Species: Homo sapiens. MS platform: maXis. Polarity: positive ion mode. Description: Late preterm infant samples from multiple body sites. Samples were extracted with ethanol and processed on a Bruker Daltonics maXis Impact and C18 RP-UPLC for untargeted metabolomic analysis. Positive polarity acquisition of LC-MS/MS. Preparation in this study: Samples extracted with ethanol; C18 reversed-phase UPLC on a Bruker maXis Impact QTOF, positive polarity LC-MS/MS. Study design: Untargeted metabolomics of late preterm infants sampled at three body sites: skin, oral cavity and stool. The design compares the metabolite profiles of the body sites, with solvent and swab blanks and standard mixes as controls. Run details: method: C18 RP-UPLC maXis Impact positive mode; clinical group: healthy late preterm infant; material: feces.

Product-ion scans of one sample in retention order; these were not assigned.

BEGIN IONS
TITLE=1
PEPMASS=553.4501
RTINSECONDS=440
133.0905 100
89.0630 68
177.1194 36
85.1038 17
71.0882 14
551.3719 13
134.0928 11
221.1463 11
127.1522 10
371.2400 9
117.0938 8
283.1862 7
97.1047 7
318.2183 7
END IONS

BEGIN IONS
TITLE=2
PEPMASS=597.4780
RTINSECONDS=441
133.0904 100
89.0627 61
177.1184 45
85.1052 12
117.0954 10
134.0932 9
178.1215 9
595.4081 7
362.7460 6
221.1474 6
111.1213 6
415.2692 6
113.1356 6
99.1204 5
END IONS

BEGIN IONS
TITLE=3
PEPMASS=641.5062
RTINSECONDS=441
133.0904 100
89.0627 69
177.1186 47
85.1041 16
71.0889 11
87.0466 11
183.2168 9
592.4065 9
221.1479 8
127.1515 8
639.4165 8
227.2450 7
134.0950 7
117.0943 7
END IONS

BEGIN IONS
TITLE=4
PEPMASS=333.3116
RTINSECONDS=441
149.0646 100
105.0368 29
215.0325 9
150.0677 9
197.0178 5
151.1016 5
71.0873 5
END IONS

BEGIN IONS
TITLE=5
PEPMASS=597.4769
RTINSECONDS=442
133.0902 100
89.0625 79
177.1189 45
85.1046 19
183.2167 13
113.1351 10
117.0943 9
221.1465 8
415.2699 7
595.3995 7
134.0949 6
99.1192 6
97.1040 6
87.0475 6
END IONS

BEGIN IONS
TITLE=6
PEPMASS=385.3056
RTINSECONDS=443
385.3059 100
277.1057 5
207.0636 4
251.0889 4
233.0780 4
362.2428 3
321.1357 2
362.7413 2
303.1221 2
230.1647 2
181.0461 1
205.0990 1
225.0722 1
163.0325 1
END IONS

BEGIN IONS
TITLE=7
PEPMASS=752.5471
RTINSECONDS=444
751.5435 100
752.5468 39
END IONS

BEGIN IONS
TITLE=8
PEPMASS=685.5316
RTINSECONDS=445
133.0901 100
89.0622 57
177.1178 40
183.2167 15
127.1527 11
221.1452 10
117.0957 10
85.1032 10
87.0482 8
362.2472 7
134.0939 7
271.2702 7
227.2449 6
99.1190 6
END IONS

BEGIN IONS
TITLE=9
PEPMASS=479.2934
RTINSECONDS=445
219.0125 100
137.0042 51
191.0181 15
133.0906 14
237.0233 11
201.0013 10
89.0626 10
293.0894 9
220.0172 8
275.0787 7
349.1528 6
177.1181 6
283.1844 5
477.3325 5
END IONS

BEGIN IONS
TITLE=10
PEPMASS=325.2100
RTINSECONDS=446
325.2094 100
269.1456 12
215.0311 2
179.0102 2
END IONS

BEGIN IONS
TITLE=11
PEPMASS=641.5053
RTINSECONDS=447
325.2100 100
337.1166 76
133.0907 27
326.2131 19
89.0626 18
338.1209 12
177.1188 11
85.1037 4
117.0949 4
183.2182 3
END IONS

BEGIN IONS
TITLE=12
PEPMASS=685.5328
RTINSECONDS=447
133.0903 100
89.0632 46
177.1188 43
183.2166 29
85.1044 15
619.4658 12
127.1519 9
355.2972 9
682.4675 8
221.1460 8
175.1032 8
117.0953 7
131.0733 7
134.0946 7
END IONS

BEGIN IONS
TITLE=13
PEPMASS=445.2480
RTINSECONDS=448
443.3494 100
445.2475 29
389.1837 13
315.1077 10
179.0742 9
259.0430 7
333.1185 6
END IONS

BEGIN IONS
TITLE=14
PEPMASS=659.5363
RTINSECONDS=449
133.0902 100
177.1179 45
89.0622 44
641.5038 23
183.2175 21
221.1467 12
459.2969 11
642.5097 10
450.2994 9
315.3013 9
113.1363 9
271.2733 8
85.1038 8
134.0922 8
END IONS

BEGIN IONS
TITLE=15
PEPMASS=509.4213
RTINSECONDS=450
133.0900 100
89.0622 72
296.2018 39
177.1183 30
507.3283 20
71.0897 15
296.7072 13
441.1705 12
85.1037 11
327.2127 10
239.1592 8
367.0954 7
385.1083 7
183.2159 7
END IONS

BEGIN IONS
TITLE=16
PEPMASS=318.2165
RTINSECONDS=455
318.2157 100
149.0649 52
150.0676 49
251.0895 49
207.0608 34
105.0368 27
161.0702 26
227.1122 23
277.1038 22
163.0347 19
106.0408 18
233.0787 15
189.0526 14
181.0439 14
END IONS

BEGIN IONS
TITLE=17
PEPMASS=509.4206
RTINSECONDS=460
105.0732 100
133.0915 40
249.1197 31
149.0632 30
89.0618 29
177.1157 25
507.3453 24
106.0775 16
129.0577 14
111.0465 14
327.2135 14
391.1808 13
391.0953 13
121.0709 12
END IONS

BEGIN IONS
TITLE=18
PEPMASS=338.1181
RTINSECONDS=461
338.1181 100
233.0743 18
207.0613 17
249.1270 15
END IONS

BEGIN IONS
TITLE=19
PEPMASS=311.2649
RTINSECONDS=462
149.0647 100
105.0361 53
311.2690 13
95.0880 9
303.1927 9
149.1363 7
160.9987 6
121.1040 5
125.1020 5
END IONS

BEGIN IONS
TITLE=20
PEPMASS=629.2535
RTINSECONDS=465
629.2545 100
409.1394 34
261.1179 27
507.2145 13
133.0891 8
410.1441 6
508.2133 4
177.1192 4
287.0964 3
415.2644 3
89.0635 2
189.0192 2
411.1416 2
288.0948 2
END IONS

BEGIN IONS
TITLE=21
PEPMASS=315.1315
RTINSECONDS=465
149.0641 100
105.0358 44
150.0671 11
END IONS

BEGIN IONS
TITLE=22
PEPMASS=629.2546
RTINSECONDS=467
629.2522 100
409.1373 33
261.1179 31
133.0888 19
507.2146 16
89.0627 10
177.1161 8
508.2155 6
410.1346 6
262.1183 6
287.0955 5
611.4885 5
415.2656 4
337.1128 4
END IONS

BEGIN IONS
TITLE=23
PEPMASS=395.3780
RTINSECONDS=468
145.1050 100
159.1215 83
395.3781 58
147.1214 43
133.1051 39
95.0878 39
131.0891 36
157.1060 25
105.0722 24
199.1554 23
81.0722 23
173.1377 21
117.0725 21
119.0885 20
END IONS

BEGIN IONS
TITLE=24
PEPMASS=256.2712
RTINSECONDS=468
256.2715 100
102.0946 16
88.0778 13
116.1114 6
130.1248 3
121.1039 3
158.1558 3
144.1439 3
END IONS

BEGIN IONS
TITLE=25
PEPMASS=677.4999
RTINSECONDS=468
677.5001 100
365.1468 65
337.1136 35
366.1512 12
338.1157 6
END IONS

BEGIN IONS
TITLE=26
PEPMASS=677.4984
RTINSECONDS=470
365.1469 100
677.4988 91
337.1142 54
366.1505 19
338.1158 7
END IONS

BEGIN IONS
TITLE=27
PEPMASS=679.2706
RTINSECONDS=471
365.1466 100
677.5004 46
337.1155 44
366.1500 23
338.1190 10
END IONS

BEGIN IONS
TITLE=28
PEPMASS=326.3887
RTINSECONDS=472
326.3878 100
186.2279 21
187.2301 2
184.2098 1
END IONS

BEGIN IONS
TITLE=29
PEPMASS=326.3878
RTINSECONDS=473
326.3880 100
186.2278 21
187.2307 3
184.2142 2
85.1051 2
END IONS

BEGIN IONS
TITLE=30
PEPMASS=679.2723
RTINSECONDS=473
365.1471 100
677.4984 52
337.1149 42
366.1504 23
338.1163 9
367.1550 4
677.4044 3
END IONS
